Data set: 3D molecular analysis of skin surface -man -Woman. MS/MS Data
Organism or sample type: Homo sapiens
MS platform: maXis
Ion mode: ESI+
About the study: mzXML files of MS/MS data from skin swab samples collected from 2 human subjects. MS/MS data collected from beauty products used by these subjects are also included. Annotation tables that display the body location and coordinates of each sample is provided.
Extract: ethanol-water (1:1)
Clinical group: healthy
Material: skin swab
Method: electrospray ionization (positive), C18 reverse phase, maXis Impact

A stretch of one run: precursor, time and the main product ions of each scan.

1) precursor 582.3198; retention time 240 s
139.0626, int 42; 189.0614, int 48; 213.1172, int 57; 249.1588, int 43; 309.2151, int 42; 309.2641, int 40; 327.1133, int 41; 335.2301, int 55; 339.9585, int 42; 360.1584, int 44; 377.1012, int 42; 407.7745, int 46; 435.1639, int 42; 523.2969, int 60; 523.6613, int 57; 551.3546, int 58; 560.8637, int 42; 572.7529, int 58; 579.2923, int 46; 579.3782, int 51; 579.8430, int 40; 582.3255, int 100

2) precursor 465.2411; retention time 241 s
99.0429, int 53; 110.9819, int 45; 134.9763, int 51; 153.0679, int 48; 165.0595, int 63; 167.0703, int 50; 205.1305, int 53; 211.9826, int 44; 245.0633, int 49; 265.1472, int 43; 267.0823, int 64; 269.0146, int 45; 281.1286, int 59; 281.1987, int 44; 292.1164, int 57; 307.1606, int 42; 327.0701, int 48; 343.7931, int 45; 413.2508, int 42; 431.2409, int 44; 441.2552, int 68; 463.2408, int 100

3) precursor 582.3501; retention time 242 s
175.0850, int 64; 177.1029, int 60; 199.0668, int 64; 216.1143, int 54; 243.1443, int 69; 282.1403, int 55; 288.1731, int 59; 324.1283, int 52; 351.1496, int 58; 355.1555, int 63; 362.0679, int 70; 365.1479, int 74; 419.2804, int 70; 465.9529, int 55; 478.8960, int 67; 481.0806, int 69; 487.2249, int 55; 535.2654, int 59; 561.9711, int 58; 574.6442, int 64; 579.2480, int 55; 579.3405, int 100

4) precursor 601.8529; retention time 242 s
105.9267, int 61; 184.0538, int 50; 185.0434, int 64; 185.0759, int 69; 192.9838, int 77; 199.1314, int 69; 209.0887, int 57; 223.1757, int 51; 255.8570, int 95; 263.1671, int 82; 265.1598, int 62; 283.0202, int 91; 287.1469, int 55; 365.1329, int 100; 379.2139, int 53; 433.2183, int 53; 456.7786, int 50; 495.6743, int 64; 523.2279, int 50; 573.3568, int 61; 599.3627, int 88; 601.8598, int 66

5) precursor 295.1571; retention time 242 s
133.0476, int 39; 134.8628, int 47; 153.1637, int 38; 159.1099, int 47; 171.9912, int 41; 181.0822, int 49; 192.1028, int 47; 195.1026, int 47; 200.8371, int 54; 209.1241, int 40; 217.1279, int 58; 219.1503, int 38; 233.2111, int 49; 234.1482, int 41; 252.1236, int 40; 257.2591, int 47; 270.0926, int 42; 277.1445, int 40; 277.1743, int 41; 293.1350, int 46; 293.1661, int 100; 293.2108, int 36

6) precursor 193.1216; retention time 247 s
109.0652, int 74; 114.9672, int 100; 135.1217, int 92; 166.8155, int 44

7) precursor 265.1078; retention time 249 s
93.0762, int 48; 97.9622, int 16; 111.9526, int 33; 115.0538, int 49; 141.0716, int 26; 149.0972, int 18; 151.0771, int 31; 169.0180, int 57; 173.0581, int 67; 179.1216, int 46; 180.1726, int 36; 189.1241, int 40; 204.0711, int 44; 205.0846, int 100; 205.1302, int 43; 217.0926, int 88; 219.0854, int 37; 221.1998, int 56; 247.9848, int 48; 249.1490, int 34; 253.7378, int 43; 263.1381, int 41

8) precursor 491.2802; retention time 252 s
155.0974, int 60; 177.1138, int 100; 199.1211, int 54; 204.7769, int 43; 221.1413, int 82; 234.0447, int 36; 254.1312, int 36; 265.1397, int 44; 267.1520, int 38; 280.1846, int 40; 287.1806, int 35; 293.1680, int 40; 298.1761, int 34; 311.8662, int 34; 330.1071, int 35; 331.1893, int 38; 438.7121, int 44; 461.9273, int 40; 469.2496, int 38; 475.2380, int 53; 489.2468, int 65; 491.2802, int 81

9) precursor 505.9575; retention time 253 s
133.0863, int 60; 144.0769, int 38; 159.0974, int 37; 164.1070, int 42; 188.1040, int 34; 190.1191, int 37; 199.1253, int 42; 221.1362, int 97; 240.1156, int 35; 243.1473, int 100; 254.1377, int 48; 276.1516, int 40; 324.8419, int 38; 338.8582, int 37; 339.1230, int 42; 346.1621, int 35; 367.2255, int 38; 491.2886, int 46; 502.2694, int 44; 503.2666, int 46; 503.9356, int 39; 504.2986, int 78

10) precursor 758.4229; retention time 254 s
136.0837, int 60; 175.1062, int 61; 220.9721, int 61; 264.0818, int 60; 277.0519, int 68; 326.1203, int 63; 333.1631, int 65; 356.2142, int 82; 363.1520, int 69; 383.1778, int 64; 403.1732, int 75; 452.2471, int 63; 461.2050, int 61; 464.8582, int 81; 493.1255, int 79; 533.1818, int 63; 547.1747, int 63; 632.2230, int 65; 706.2457, int 64; 745.9509, int 71; 747.4465, int 61; 758.4301, int 100

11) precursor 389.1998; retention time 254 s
105.0661, int 49; 147.1160, int 45; 162.0710, int 56; 167.0290, int 55; 189.0530, int 65; 201.1278, int 44; 205.1275, int 100; 210.0598, int 56; 227.1180, int 48; 228.0638, int 66; 234.0614, int 72; 265.3285, int 46; 291.2052, int 47; 309.2114, int 49; 321.0934, int 46; 321.1719, int 44; 325.9478, int 55; 332.1358, int 80; 333.2576, int 56; 353.2640, int 51; 358.0987, int 48; 370.1491, int 49

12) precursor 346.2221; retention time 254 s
102.0560, int 13; 117.0682, int 11; 141.0930, int 11; 145.0999, int 23; 154.9078, int 11; 171.1076, int 14; 183.1370, int 10; 185.8051, int 15; 209.1118, int 13; 230.1423, int 41; 240.7668, int 11; 261.0952, int 11; 286.2005, int 10; 287.1952, int 11; 290.0718, int 11; 304.0914, int 11; 311.0972, int 12; 311.9297, int 11; 313.1014, int 11; 315.1191, int 11; 329.1681, int 11; 346.2207, int 100

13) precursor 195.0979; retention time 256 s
126.1310, int 14; 133.0982, int 17; 135.0502, int 16; 145.8969, int 18; 154.9647, int 18; 155.1010, int 17; 165.0747, int 17; 179.9297, int 15; 190.2316, int 26; 192.0311, int 14; 193.0892, int 21; 193.1198, int 21; 195.0962, int 100

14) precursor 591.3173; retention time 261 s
113.0629, int 95; 205.0844, int 76; 221.1287, int 81; 243.1814, int 74; 254.1468, int 85; 333.1627, int 76; 335.1747, int 84; 366.1441, int 77; 368.8707, int 82; 383.2201, int 81; 397.9147, int 85; 456.6847, int 79; 467.0917, int 79; 469.6848, int 79; 472.2894, int 82; 526.1270, int 87; 534.8828, int 90; 537.2953, int 81; 573.0751, int 77; 573.3420, int 100; 586.6769, int 77; 589.3000, int 98

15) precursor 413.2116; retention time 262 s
101.0595, int 19; 119.0925, int 31; 125.0625, int 19; 125.0982, int 20; 189.0144, int 18; 192.0256, int 19; 199.1174, int 21; 207.1334, int 18; 222.1186, int 19; 240.8347, int 17; 249.1429, int 20; 255.1190, int 22; 255.1603, int 24; 265.1891, int 19; 267.1243, int 20; 270.1549, int 25; 279.0199, int 19; 305.2239, int 21; 367.1606, int 24; 373.0496, int 20; 379.2141, int 17; 413.2157, int 100

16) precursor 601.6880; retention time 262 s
87.0424, int 48; 151.0454, int 64; 197.0809, int 49; 199.1006, int 47; 223.9704, int 56; 232.1183, int 59; 241.0850, int 52; 253.1391, int 58; 255.0650, int 100; 262.0899, int 53; 276.1515, int 56; 277.1082, int 48; 347.2334, int 48; 363.1368, int 56; 365.2144, int 49; 375.2132, int 51; 433.9188, int 62; 450.1201, int 54; 580.1971, int 49; 599.6832, int 87; 600.0147, int 70; 600.1609, int 49

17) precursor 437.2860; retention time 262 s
119.0882, int 14; 155.0961, int 18; 165.0593, int 20; 211.0822, int 16; 235.1606, int 15; 251.0945, int 14; 260.1409, int 17; 276.1643, int 16; 279.0332, int 14; 291.9664, int 14; 309.1693, int 20; 336.1925, int 18; 340.1894, int 14; 359.3011, int 15; 383.7389, int 14; 390.1755, int 14; 403.2891, int 14; 406.1721, int 14; 423.2578, int 14; 430.2656, int 15; 435.2379, int 100; 437.2839, int 60

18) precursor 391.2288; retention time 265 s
102.1407, int 27; 157.0901, int 24; 171.0969, int 21; 177.0868, int 27; 181.0740, int 24; 197.0750, int 24; 205.1585, int 24; 229.0956, int 24; 231.1214, int 38; 245.1391, int 21; 279.1625, int 25; 293.1678, int 21; 313.2418, int 25; 327.6635, int 32; 329.1748, int 22; 331.1841, int 30; 333.1299, int 21; 353.2336, int 22; 373.2212, int 55; 375.2242, int 29; 388.7178, int 29; 389.2177, int 100

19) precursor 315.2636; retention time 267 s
84.9072, int 21; 110.9335, int 37; 112.9868, int 29; 134.0251, int 27; 149.0608, int 47; 155.1382, int 22; 165.1360, int 34; 193.8446, int 19; 199.9664, int 23; 203.9460, int 34; 207.0961, int 25; 212.1996, int 100; 226.1740, int 27; 239.0633, int 17; 270.1253, int 33; 283.0905, int 27; 294.1844, int 33; 295.1787, int 19; 299.2378, int 26; 303.1479, int 43; 313.1412, int 47; 315.2594, int 27

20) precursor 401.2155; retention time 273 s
112.9593, int 25; 134.0711, int 29; 137.1001, int 38; 139.0036, int 28; 171.0996, int 35; 173.0184, int 26; 179.0709, int 27; 214.1087, int 33; 227.1207, int 21; 272.1637, int 21; 285.1238, int 28; 292.0975, int 28; 303.0716, int 22; 308.0711, int 26; 365.2863, int 22; 381.2474, int 23; 382.2195, int 30; 384.2202, int 27; 391.9818, int 22; 399.2062, int 31; 399.2699, int 31; 401.2151, int 100

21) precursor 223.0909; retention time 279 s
131.0897, int 37; 141.9596, int 44; 151.1066, int 25; 179.1111, int 29; 180.1033, int 51; 180.9992, int 39; 182.2250, int 8; 182.9861, int 30; 184.1106, int 44; 185.1003, int 55; 194.1136, int 37; 207.1363, int 37; 212.8033, int 5; 216.9462, int 20; 221.1142, int 35; 221.1497, int 52; 223.0895, int 100

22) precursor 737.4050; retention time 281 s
135.0524, int 39; 180.1139, int 42; 190.1244, int 42; 192.9533, int 47; 284.1161, int 52; 302.1057, int 54; 323.1829, int 50; 345.1409, int 44; 348.2093, int 43; 365.1381, int 47; 388.1610, int 47; 400.1175, int 40; 477.2248, int 45; 503.2582, int 62; 586.1278, int 46; 597.5305, int 51; 680.7625, int 49; 687.3423, int 42; 734.3486, int 40; 734.4117, int 43; 735.4017, int 100; 737.4141, int 76

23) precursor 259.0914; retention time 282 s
82.8873, int 56; 116.9627, int 62; 142.1114, int 24; 165.1668, int 69; 174.0661, int 9; 192.9397, int 69; 199.1962, int 65; 210.1031, int 85; 212.2057, int 100; 221.1112, int 73; 226.7582, int 24; 236.1842, int 56; 240.2390, int 58; 257.0428, int 69; 257.1418, int 78; 257.2492, int 73; 259.0929, int 87

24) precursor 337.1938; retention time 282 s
105.0192, int 36; 110.9860, int 42; 125.8875, int 4; 127.1142, int 32; 147.0798, int 32; 153.1343, int 37; 180.1060, int 26; 199.1428, int 25; 220.9574, int 26; 271.1667, int 15; 274.0257, int 24; 278.7042, int 12; 296.2879, int 34; 301.1658, int 25; 317.1752, int 25; 319.2274, int 20; 320.8866, int 18; 334.2176, int 24; 334.8874, int 23; 335.1736, int 100; 335.2133, int 29; 335.2738, int 30

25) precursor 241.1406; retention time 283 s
118.1238, int 36; 143.1076, int 30; 148.9567, int 22; 163.0796, int 37; 188.9795, int 28; 197.1120, int 35; 207.1341, int 29; 221.1590, int 25; 239.1733, int 10; 241.1441, int 100

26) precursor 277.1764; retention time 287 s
86.9699, int 9; 140.0321, int 9; 173.1283, int 68; 176.1504, int 72; 193.0804, int 51; 195.1991, int 85; 197.0471, int 23; 199.0750, int 34; 203.1536, int 57; 205.0758, int 75; 226.0989, int 94; 229.9911, int 58; 255.1059, int 92; 256.1369, int 83; 257.1924, int 70; 257.2562, int 100; 259.1367, int 96; 275.1135, int 62; 275.1432, int 57

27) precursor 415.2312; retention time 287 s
87.9807, int 17; 127.1118, int 24; 138.1016, int 14; 153.0872, int 14; 171.0990, int 21; 174.0777, int 15; 191.0668, int 14; 227.1241, int 42; 235.1236, int 14; 245.1407, int 15; 247.3112, int 19; 292.9633, int 14; 297.1994, int 16; 298.2846, int 14; 377.2162, int 15; 379.2484, int 18; 382.3127, int 20; 397.1832, int 15; 397.2261, int 23; 398.2999, int 15; 413.2546, int 15; 415.2311, int 100

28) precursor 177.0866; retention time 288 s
136.0835, int 24; 143.9631, int 29; 156.9654, int 21; 157.0178, int 28; 157.9973, int 21; 158.1221, int 27; 158.9591, int 17; 177.0858, int 100

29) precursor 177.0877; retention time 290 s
124.9913, int 42; 147.0556, int 41; 151.0699, int 27; 153.0185, int 51; 158.9668, int 30; 177.0872, int 100

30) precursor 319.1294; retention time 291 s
137.0583, int 57; 140.0336, int 87; 156.1390, int 74; 190.1219, int 74; 200.9755, int 59; 207.0620, int 46; 209.1464, int 57; 214.1295, int 43; 217.0372, int 54; 219.1063, int 72; 234.8952, int 64; 236.8577, int 57; 245.1380, int 28; 261.1919, int 100; 261.9000, int 84; 273.0974, int 59; 285.1843, int 52; 301.1762, int 61; 307.7817, int 44

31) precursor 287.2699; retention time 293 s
111.1203, int 24; 113.0610, int 20; 123.1182, int 20; 137.1352, int 20; 161.1299, int 24; 177.1640, int 19; 185.9028, int 19; 214.1906, int 22; 217.1955, int 15; 225.1666, int 20; 226.2140, int 100; 227.2210, int 15; 244.1232, int 20; 244.1636, int 21; 257.2248, int 21; 259.1757, int 24; 264.7680, int 17; 267.1310, int 16; 270.2431, int 28; 271.0095, int 20; 285.2781, int 31; 287.2719, int 62

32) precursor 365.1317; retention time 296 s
119.0903, int 18; 125.0603, int 28; 189.1598, int 16; 191.1523, int 16; 194.0859, int 24; 209.0542, int 18; 223.0985, int 19; 239.1420, int 21; 246.1580, int 24; 300.1580, int 22; 306.0904, int 23; 319.1490, int 17; 321.1576, int 17; 326.8071, int 14; 332.3535, int 22; 347.1259, int 19; 349.2019, int 16; 359.1578, int 20; 362.3105, int 24; 363.1634, int 15; 363.2145, int 22; 365.1338, int 100

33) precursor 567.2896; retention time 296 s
123.0740, int 38; 179.1324, int 40; 250.1807, int 40; 251.1481, int 50; 310.0273, int 40; 321.1362, int 49; 337.1055, int 59; 349.1610, int 37; 365.2258, int 42; 366.1698, int 44; 372.2965, int 45; 375.3828, int 37; 411.6942, int 40; 441.2841, int 37; 449.9854, int 42; 463.2118, int 42; 487.2119, int 38; 534.1657, int 45; 540.5280, int 49; 549.2717, int 41; 565.3105, int 38; 565.3624, int 100

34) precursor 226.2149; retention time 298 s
121.0618, int 38; 127.0759, int 39; 135.0801, int 30; 145.9259, int 34; 149.1336, int 33; 150.8887, int 4; 151.1150, int 92; 169.1189, int 38; 175.1481, int 28; 186.9651, int 39; 188.0880, int 36; 188.2355, int 5; 207.1415, int 38; 208.1427, int 23; 212.0663, int 7; 226.2148, int 100

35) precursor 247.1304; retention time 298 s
116.9690, int 25; 135.0535, int 25; 136.0534, int 25; 168.0491, int 33; 205.1387, int 36; 229.9918, int 25; 247.1316, int 100

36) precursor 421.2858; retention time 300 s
107.0851, int 35; 144.0062, int 45; 145.0998, int 38; 153.0874, int 31; 180.0017, int 33; 200.1438, int 35; 202.0602, int 35; 203.1878, int 50; 221.1199, int 31; 286.6850, int 46; 314.1410, int 34; 344.1470, int 31; 359.7160, int 32; 373.2147, int 38; 377.2475, int 31; 388.1258, int 29; 415.9532, int 31; 417.9325, int 29; 418.9177, int 31; 419.2363, int 48; 419.2882, int 31; 421.2891, int 100

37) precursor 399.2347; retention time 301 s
143.1096, int 62; 184.0970, int 75; 199.0657, int 63; 199.1033, int 56; 201.8990, int 68; 217.1396, int 32; 227.1225, int 57; 242.0469, int 53; 265.1501, int 41; 275.2128, int 38; 289.6989, int 32; 293.2123, int 62; 335.2187, int 74; 337.1674, int 40; 367.2100, int 100; 370.2216, int 65; 371.1988, int 41; 391.1351, int 79; 395.9244, int 26; 397.1540, int 51; 397.1888, int 53; 397.2602, int 66

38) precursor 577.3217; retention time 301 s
147.1159, int 39; 227.0099, int 28; 249.1428, int 29; 251.0534, int 37; 275.0874, int 28; 290.1395, int 34; 293.1271, int 31; 295.0556, int 37; 302.1404, int 36; 321.1004, int 28; 321.1931, int 29; 334.0827, int 31; 337.1236, int 39; 351.2391, int 32; 405.2138, int 36; 505.5291, int 34; 557.3145, int 29; 575.2551, int 29; 575.3160, int 30; 575.3618, int 35; 575.4460, int 30; 577.3251, int 100

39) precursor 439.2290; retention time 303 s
146.8167, int 47; 163.1445, int 34; 183.1018, int 35; 184.0780, int 36; 184.9838, int 30; 191.1109, int 32; 201.1587, int 46; 209.1174, int 35; 219.0707, int 40; 229.1409, int 34; 233.1199, int 37; 235.1390, int 53; 324.1927, int 48; 351.0712, int 45; 351.1085, int 42; 379.2797, int 41; 389.2205, int 37; 436.3057, int 30; 437.2067, int 43; 437.2457, int 100; 437.2791, int 34; 439.2248, int 89

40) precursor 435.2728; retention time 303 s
151.0747, int 20; 164.1425, int 24; 197.1143, int 19; 279.0962, int 18; 289.1774, int 18; 293.1748, int 17; 295.1889, int 22; 298.1817, int 16; 334.2027, int 15; 335.1931, int 14; 335.2222, int 15; 365.1229, int 14; 378.1603, int 17; 397.1252, int 14; 399.2363, int 15; 401.2529, int 15; 417.2654, int 23; 418.2560, int 16; 433.2189, int 19; 433.2541, int 22; 433.3217, int 17; 435.2765, int 100

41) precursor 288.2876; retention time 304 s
105.0720, int 8; 117.0744, int 10; 119.0836, int 7; 139.8402, int 7; 140.1036, int 6; 151.0085, int 5; 183.0666, int 7; 201.0795, int 9; 221.9640, int 8; 228.2347, int 9; 235.7985, int 9; 247.1391, int 6; 252.2307, int 7; 255.1472, int 6; 263.0829, int 8; 269.2295, int 7; 271.1949, int 6; 272.2062, int 7; 273.1560, int 4; 279.1591, int 7; 286.2936, int 5; 288.2902, int 100

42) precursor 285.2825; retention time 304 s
126.8987, int 29; 164.9210, int 29; 167.1523, int 23; 168.9739, int 30; 178.1265, int 38; 187.1882, int 11; 198.1017, int 36; 199.9803, int 24; 201.1924, int 35; 221.1523, int 20; 223.1368, int 39; 237.1666, int 33; 240.2338, int 62; 241.2361, int 25; 265.1465, int 34; 265.1757, int 25; 283.1170, int 17; 283.1672, int 35; 285.2867, int 100

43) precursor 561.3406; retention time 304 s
83.9160, int 48; 141.0526, int 42; 163.1163, int 45; 212.1560, int 40; 227.1366, int 60; 228.0213, int 41; 250.1437, int 45; 258.1444, int 46; 303.1026, int 54; 305.1296, int 44; 314.2041, int 53; 320.1805, int 42; 337.2138, int 42; 342.2477, int 41; 349.1753, int 45; 376.8374, int 47; 377.1234, int 45; 420.1688, int 44; 499.9101, int 46; 559.2843, int 66; 559.3226, int 100; 561.3361, int 54

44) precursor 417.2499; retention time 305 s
135.0522, int 36; 135.0777, int 43; 181.1168, int 34; 227.1197, int 38; 229.0714, int 39; 229.1356, int 49; 280.0377, int 41; 301.2067, int 37; 336.1737, int 53; 337.2365, int 49; 341.2249, int 36; 347.1809, int 42; 347.2329, int 41; 361.1893, int 38; 371.1486, int 46; 383.2200, int 45; 399.2357, int 100; 400.2416, int 81; 401.1370, int 43; 401.2765, int 49; 401.4320, int 38; 415.2306, int 41

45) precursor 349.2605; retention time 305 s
135.0823, int 52; 157.0876, int 31; 193.0555, int 31; 194.0800, int 69; 211.0648, int 48; 235.1205, int 32; 241.0414, int 15; 251.1098, int 42; 275.1960, int 36; 275.2720, int 56; 280.9911, int 58; 285.1602, int 80; 303.1961, int 28; 303.9139, int 20; 305.7035, int 20; 313.0586, int 36; 329.2361, int 23; 331.1964, int 43; 333.0209, int 53; 347.1816, int 100; 347.2089, int 46; 347.6669, int 56

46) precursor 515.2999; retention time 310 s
107.0540, int 55; 125.0600, int 54; 180.0762, int 52; 205.0870, int 49; 257.1889, int 56; 267.1497, int 51; 270.9792, int 51; 287.0924, int 52; 291.1399, int 61; 298.1194, int 61; 334.9812, int 59; 453.3387, int 50; 455.8296, int 66; 469.3047, int 62; 471.9213, int 70; 476.3418, int 59; 479.3307, int 55; 498.2601, int 52; 512.3710, int 50; 513.2950, int 100; 513.7505, int 57; 515.2982, int 94

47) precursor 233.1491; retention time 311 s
118.0780, int 22; 123.0252, int 28; 155.0760, int 8; 172.9791, int 12; 180.0736, int 27; 187.9924, int 23; 189.0856, int 28; 191.0117, int 31; 193.0997, int 24; 195.1712, int 36; 197.9953, int 14; 202.9692, int 9; 209.0654, int 33; 212.9162, int 22; 213.1108, int 32; 231.1365, int 25; 233.1488, int 100

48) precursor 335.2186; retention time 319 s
116.9155, int 10; 150.0615, int 10; 168.7959, int 16; 186.8377, int 10; 195.8342, int 8; 202.0890, int 9; 204.0272, int 14; 216.9406, int 9; 221.0908, int 15; 233.0900, int 17; 236.0897, int 11; 239.2347, int 9; 245.0043, int 9; 262.7480, int 10; 269.1323, int 12; 282.1174, int 13; 319.1886, int 12; 321.1509, int 10; 333.1939, int 14; 333.2385, int 12; 333.3235, int 11; 335.2213, int 100

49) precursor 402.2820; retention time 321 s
102.0564, int 12; 106.9411, int 14; 174.0740, int 22; 201.1504, int 11; 213.0880, int 15; 230.1411, int 24; 231.1396, int 13; 233.0958, int 13; 243.1259, int 14; 259.1917, int 13; 270.2401, int 11; 271.2487, int 12; 295.6921, int 11; 307.1221, int 12; 349.6708, int 15; 363.2204, int 17; 365.2336, int 12; 384.1720, int 16; 385.2494, int 11; 395.3230, int 11; 396.1823, int 13; 402.2860, int 100

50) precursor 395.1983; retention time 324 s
93.0703, int 100; 107.0849, int 83; 121.1010, int 74; 136.9927, int 81; 189.0854, int 98; 228.8001, int 72; 241.1523, int 72; 285.1397, int 94; 305.1396, int 100; 309.2210, int 83; 312.0519, int 91; 321.1555, int 100; 327.1949, int 91; 347.1732, int 89; 355.1621, int 85; 357.2545, int 91; 363.1282, int 96; 375.2353, int 79; 376.2654, int 74; 377.2694, int 85; 379.1937, int 74; 392.2806, int 81

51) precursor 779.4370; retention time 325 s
292.0065, int 44; 317.1567, int 39; 358.2371, int 39; 365.1146, int 41; 440.2383, int 54; 454.2120, int 38; 456.2333, int 34; 469.1452, int 34; 537.2462, int 36; 554.3149, int 39; 556.0923, int 41; 595.2983, int 36; 615.3354, int 46; 642.3858, int 36; 703.4011, int 34; 764.4191, int 40; 766.4295, int 42; 771.9213, int 35; 776.3958, int 34; 776.4679, int 48; 777.4832, int 34; 779.4387, int 100

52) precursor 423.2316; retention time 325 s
105.0678, int 19; 177.9750, int 19; 181.0925, int 20; 199.0580, int 21; 257.1538, int 20; 304.1323, int 24; 315.1783, int 19; 322.1955, int 20; 343.2275, int 20; 355.1360, int 21; 356.6830, int 20; 363.8759, int 19; 367.1140, int 20; 372.0383, int 22; 372.6881, int 22; 405.2089, int 20; 413.1927, int 27; 420.2356, int 35; 421.1842, int 28; 421.2463, int 21; 421.2589, int 34; 423.2326, int 100

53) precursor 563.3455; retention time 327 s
138.0804, int 40; 160.0751, int 37; 194.8654, int 56; 213.1136, int 35; 242.1611, int 45; 255.1375, int 44; 258.2498, int 41; 290.1389, int 41; 317.2382, int 38; 341.2761, int 40; 356.9838, int 38; 363.3029, int 46; 370.1980, int 42; 373.2410, int 36; 401.2085, int 42; 464.1450, int 37; 466.8331, int 47; 512.2314, int 39; 544.2396, int 44; 559.0345, int 41; 560.4142, int 42; 561.3525, int 100

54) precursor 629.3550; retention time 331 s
163.1062, int 58; 187.1175, int 58; 191.1081, int 51; 227.1266, int 57; 271.1205, int 52; 310.1671, int 56; 323.1183, int 63; 346.1324, int 56; 383.1422, int 68; 401.2328, int 52; 438.2575, int 52; 447.3331, int 75; 455.2162, int 57; 481.2592, int 53; 508.3205, int 53; 557.4503, int 91; 599.3073, int 56; 613.3409, int 52; 626.3023, int 52; 627.3024, int 100; 627.3475, int 85; 627.8209, int 68

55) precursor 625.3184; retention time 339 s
127.9772, int 16; 212.9369, int 13; 213.0589, int 11; 214.1439, int 10; 222.0652, int 11; 256.8099, int 11; 275.1701, int 16; 331.1355, int 14; 346.1366, int 11; 347.1890, int 11; 358.1853, int 12; 375.2133, int 11; 386.2462, int 11; 393.6706, int 14; 435.2134, int 15; 549.5844, int 16; 562.3301, int 12; 562.6417, int 16; 591.3342, int 13; 609.3235, int 10; 622.3312, int 14; 625.3195, int 100

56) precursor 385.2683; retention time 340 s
119.1055, int 17; 126.0863, int 31; 175.1082, int 30; 183.0777, int 13; 185.0299, int 28; 185.0909, int 100; 188.9244, int 29; 203.1037, int 59; 217.1221, int 22; 225.0321, int 20; 326.6596, int 29; 333.1558, int 16; 338.1404, int 27; 345.1670, int 17; 357.1727, int 16; 366.2002, int 21; 368.2445, int 23; 369.2287, int 20; 370.2524, int 15; 383.1270, int 18; 383.1648, int 29; 383.3569, int 25

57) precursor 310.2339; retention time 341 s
109.1007, int 100; 132.8801, int 5; 137.0909, int 14; 142.9407, int 33; 149.1264, int 18; 167.8635, int 38; 178.8474, int 49; 223.0956, int 30; 227.1689, int 23; 229.1139, int 28; 243.0979, int 34; 247.2052, int 36; 257.2278, int 48; 260.9215, int 15; 268.2673, int 46; 273.1532, int 30; 291.0829, int 34; 291.1474, int 35; 291.1925, int 31; 294.2802, int 24; 295.2267, int 13

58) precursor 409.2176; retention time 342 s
109.0652, int 39; 125.0958, int 29; 151.0331, int 35; 205.0360, int 29; 211.0444, int 20; 229.1017, int 38; 245.0442, int 20; 259.1337, int 28; 267.1566, int 34; 295.1751, int 33; 297.1515, int 35; 326.6917, int 39; 329.7024, int 42; 333.2100, int 23; 333.3590, int 34; 334.1407, int 31; 335.1857, int 36; 389.2636, int 27; 390.2000, int 35; 407.2231, int 61; 407.2310, int 50; 409.2188, int 100

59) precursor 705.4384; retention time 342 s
102.9832, int 83; 149.1044, int 77; 190.0942, int 74; 207.1017, int 69; 279.1593, int 64; 287.1198, int 60; 366.1437, int 74; 367.0726, int 67; 421.3000, int 70; 455.3545, int 61; 459.3257, int 84; 465.3299, int 67; 553.2901, int 73; 554.5876, int 64; 621.3149, int 64; 639.1473, int 73; 668.3973, int 63; 685.3763, int 79; 691.4306, int 61; 702.4396, int 81; 703.4066, int 83; 703.4464, int 100

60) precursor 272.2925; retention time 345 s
135.0525, int 84; 141.9904, int 84; 153.0752, int 8; 171.1102, int 84; 176.0609, int 100; 196.0819, int 27; 211.2037, int 48; 219.0650, int 56; 234.2398, int 60; 238.1950, int 47; 245.1224, int 26; 253.1899, int 66; 255.1954, int 53; 270.2073, int 81

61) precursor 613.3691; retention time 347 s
137.0956, int 63; 143.0693, int 71; 193.1168, int 73; 222.0327, int 64; 228.1360, int 67; 265.1569, int 63; 361.0313, int 73; 371.2223, int 79; 394.2303, int 69; 405.2863, int 70; 427.2484, int 69; 471.2010, int 70; 499.3329, int 63; 579.3032, int 63; 592.0414, int 77; 593.6163, int 80; 595.3459, int 67; 606.3649, int 64; 611.3160, int 69; 611.3711, int 100; 611.8435, int 67; 613.3702, int 91

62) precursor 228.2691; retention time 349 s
122.8907, int 19; 134.0756, int 25; 159.0772, int 22; 165.8247, int 17; 173.1364, int 16; 174.2249, int 4; 186.9543, int 14; 191.1495, int 15; 202.2555, int 17; 221.9998, int 22; 228.2663, int 100

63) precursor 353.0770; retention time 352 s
103.0782, int 94; 105.0354, int 91; 111.0048, int 74; 123.0761, int 91; 146.0941, int 65; 153.0233, int 72; 200.7637, int 63; 291.2220, int 22; 311.1212, int 100; 313.1857, int 72; 314.2892, int 26; 319.1738, int 96; 321.7016, int 9; 329.1607, int 67; 333.2101, int 81; 351.2063, int 67
